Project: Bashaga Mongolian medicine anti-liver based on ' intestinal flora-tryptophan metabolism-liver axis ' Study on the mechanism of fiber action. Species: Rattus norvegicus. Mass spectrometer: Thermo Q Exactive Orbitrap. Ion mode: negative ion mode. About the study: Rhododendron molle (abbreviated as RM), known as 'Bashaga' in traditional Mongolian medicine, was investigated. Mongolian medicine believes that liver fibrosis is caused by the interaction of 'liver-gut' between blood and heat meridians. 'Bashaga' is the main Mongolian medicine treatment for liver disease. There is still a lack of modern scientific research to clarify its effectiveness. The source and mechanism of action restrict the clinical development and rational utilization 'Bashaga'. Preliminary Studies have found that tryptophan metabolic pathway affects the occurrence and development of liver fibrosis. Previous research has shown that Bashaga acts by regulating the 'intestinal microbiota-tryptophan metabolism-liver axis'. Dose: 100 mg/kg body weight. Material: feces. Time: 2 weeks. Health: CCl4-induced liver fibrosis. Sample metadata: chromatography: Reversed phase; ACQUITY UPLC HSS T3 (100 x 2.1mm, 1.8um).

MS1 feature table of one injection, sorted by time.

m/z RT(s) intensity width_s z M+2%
466.2338 306 2.7e5 9 - -
245.8944 306 2.2e5 20 - -
540.3058 306 1.6e5 26 - -
222.8292 306 1.4e5 37 - -
159.8775 306 1.4e5 22 - -
558.3071 306 1.1e5 19 - -
225.9260 306 1.1e5 22 - -
720.3569 306 9.8e4 9 - -
188.8937 306 9.6e4 26 - -
575.3017 306 9.1e4 17 - -
528.2715 306 5.9e4 15 - -
357.2279 306 5.7e4 13 - -
219.8448 306 4.7e4 11 - -
170.8321 306 4.5e4 22 - -
431.2434 308 6.4e5 11 1 -
471.2751 308 5.1e5 11 1 -
124.8899 308 3.2e5 33 - -
570.3174 308 2.2e5 11 - -
223.1698 308 2.0e5 9 - -
307.1186 308 1.8e5 13 - -
376.2159 308 1.7e5 15 - -
181.1587 308 1.5e5 9 - -
498.2493 308 1.5e5 15 - -
146.9599 308 1.2e5 62 - -
495.2783 308 1.1e5 26 - -
661.4887 308 9.0e4 24 - -
255.8219 308 8.8e4 26 - -
279.7964 308 8.6e4 37 - -
120.8975 308 6.6e4 13 - -
423.2385 308 6.4e4 17 - -
267.1599 310 5.2e5 11 - -
225.0552 310 1.6e5 11 - -
537.3794 310 1.6e5 9 - -
185.8647 310 1.4e5 17 - -
233.1541 310 1.3e5 69 - -
562.3008 310 1.1e5 15 - -
103.9188 310 1.1e5 33 - -
181.0707 310 9.3e4 24 - -
149.9119 310 8.8e4 15 - -
506.2756 310 7.0e4 19 - -
526.3203 312 5.5e5 9 1 -
313.2382 312 5.3e5 9 - -
449.1848 312 3.7e5 9 - -
588.3141 312 3.2e5 9 - -
335.2225 312 2.4e5 11 - -
385.2052 312 2.3e5 11 - -
145.8610 312 1.8e5 30 - -
656.2287 312 1.7e5 15 - -
431.1842 312 1.6e5 9 - -
545.3137 312 1.4e5 30 - -
303.1087 312 1.2e5 22 - -
664.2402 312 1.0e5 11 - -
636.2457 312 9.5e4 13 - -
427.2468 312 8.8e4 9 - -
479.2643 312 7.8e4 13 - -
146.9222 312 6.2e4 15 - -
166.8906 312 6.1e4 22 - -
536.2868 312 5.6e4 13 - -
511.2370 312 5.6e4 9 - -
447.2382 312 5.0e4 20 - -
170.8830 314 3.8e5 22 - -
186.8967 314 3.7e5 35 - -
457.2822 314 2.6e5 13 - -
395.1529 314 2.2e5 11 - -
443.2412 314 1.7e5 9 - -
241.1440 314 1.6e5 17 - -
213.9159 314 1.6e5 17 - -
619.2560 314 1.6e5 11 - -
524.3049 314 1.3e5 11 - -
207.9178 314 9.9e4 24 - -
881.6118 314 9.5e4 9 - -
209.9483 314 8.5e4 17 - -
180.9180 314 7.7e4 13 - -
541.3152 317 3.9e5 17 1 -
469.2262 317 2.1e5 17 - -
315.1088 317 1.5e5 17 - -
455.2416 317 1.4e5 9 - -
171.0188 317 1.3e5 75 - -
441.2856 317 1.0e5 28 - -
469.2616 317 9.3e4 26 - -
390.2727 319 5.3e5 15 - -
615.3149 319 2.6e5 9 - -
476.3098 319 2.6e5 34 - -
563.2673 319 1.9e5 13 - -
483.2058 319 1.5e5 9 - -
337.2383 319 1.3e5 11 - -
569.3124 321 6.6e5 45 - -
651.4103 321 5.6e5 9 1 24
357.1738 321 4.9e5 19 1 -
439.2519 321 4.8e5 6 - -
522.3256 321 4.0e5 9 - -
640.2338 321 3.5e5 9 - -
578.2960 321 3.4e5 9 - -
667.2520 321 3.3e5 6 - -
583.2914 321 3.2e5 19 1 -
521.2579 321 3.2e5 17 - -
251.0920 321 3.1e5 11 - -
633.2716 321 2.5e5 11 - -
243.1598 321 2.1e5 9 - -
201.8012 321 1.7e5 65 - -
613.2142 321 1.7e5 9 - -
303.1633 321 1.4e5 9 - -
383.2224 321 1.3e5 13 - -
909.6067 321 1.2e5 11 - -
681.2305 321 1.2e5 6 - -
574.3583 321 1.1e5 11 - -
584.3428 321 1.1e5 22 - -
315.1269 321 9.4e4 26 - -
654.2119 321 8.5e4 13 - -
533.3479 323 6.1e5 17 1 -
207.1017 323 5.6e5 11 - -
359.2436 323 5.1e5 9 - -
586.2992 323 4.6e5 11 1 -
317.0661 323 3.2e5 11 - -
893.6129 323 2.5e5 19 - -
572.3432 323 2.5e5 19 - -
526.3027 323 1.8e5 9 - -
895.6275 323 1.7e5 9 - -
285.1257 323 1.7e5 11 - -
586.3221 323 1.6e5 11 - -
255.1598 323 1.4e5 15 - -
570.3648 323 1.1e5 17 - -
647.2506 323 9.3e4 15 - -
548.2839 323 8.5e4 9 - -
149.9933 325 1.1e5 11 - -
163.9276 325 8.7e4 45 - -
558.3657 325 7.9e4 17 - -
589.3399 325 7.8e4 26 - -
174.9550 327 4.7e5 176 - -
191.9453 327 1.8e5 47 - -
470.2757 327 1.6e5 19 - -
506.3193 327 1.3e5 11 - -
535.2003 327 9.6e4 13 - -
197.8889 327 9.1e4 26 - -
455.2649 327 8.2e4 15 - -
351.1842 329 5.1e5 8 - -
433.2954 329 5.1e5 11 - -
349.2017 329 4.6e5 8 - -
797.5558 329 3.3e5 19 1 -
533.3115 329 3.0e5 21 - -
373.1686 329 2.8e5 19 - -
405.1946 329 2.6e5 11 - -
473.2517 329 2.5e5 13 - -
409.2858 329 2.5e5 11 - -
537.2520 329 2.5e5 13 - -
475.3434 329 2.4e5 11 - -
377.2329 329 2.4e5 27 - -
424.2093 329 2.4e5 11 - -
492.3405 329 2.4e5 23 - -
549.2521 329 2.3e5 13 - -
553.2460 329 2.2e5 8 - -
415.2486 329 2.0e5 8 - -
468.2601 329 1.9e5 13 - -
581.2012 329 1.8e5 11 - -
383.2074 329 1.7e5 11 - -
457.2591 329 1.7e5 19 - -
529.3192 329 1.7e5 21 - -
487.2719 329 1.6e5 15 - -
393.2646 329 1.6e5 6 - -
425.2001 329 1.5e5 13 - -
979.5592 329 1.3e5 13 - -
505.2644 329 1.0e5 15 - -
431.2801 329 1.0e5 32 - -
571.2929 329 9.8e4 13 - -
603.3220 329 9.4e4 13 - -
556.3024 329 8.9e4 13 - -
536.2211 329 7.2e4 13 - -
401.2000 331 5.7e5 17 - -
438.2393 331 5.6e5 8 - -
547.2725 331 5.4e5 10 - -
535.3636 331 3.7e5 17 - -
423.2751 331 3.1e5 21 - -
477.3579 331 2.4e5 8 - -
439.2701 331 1.6e5 21 - -
483.3325 331 1.6e5 6 - -
319.1549 331 1.3e5 8 - -
617.2977 334 2.6e5 19 - -
483.2748 334 2.1e5 23 - -
495.2960 334 2.1e5 21 - -
410.2304 334 1.5e5 8 - -
365.2330 334 1.2e5 11 - -
433.2234 334 1.2e5 11 - -
573.3454 334 1.1e5 11 - -
469.2954 336 6.1e5 12 - -
509.3477 336 5.5e5 25 - -
419.2431 336 4.7e5 12 - -
580.1971 336 4.5e5 29 - -
160.0239 336 4.3e5 23 - -
325.2018 336 3.8e5 19 - -
527.3040 336 3.3e5 34 - -
554.2042 336 2.9e5 29 - -
493.2947 336 2.7e5 21 - -
543.2986 336 2.6e5 23 - -
557.3140 336 2.5e5 27 - -
555.3531 336 2.4e5 27 - -
439.1800 336 2.2e5 19 - -
605.2027 336 1.8e5 21 - -
455.2792 336 1.6e5 23 - -
467.3007 336 1.3e5 19 - -
479.3012 338 5.9e5 10 - -
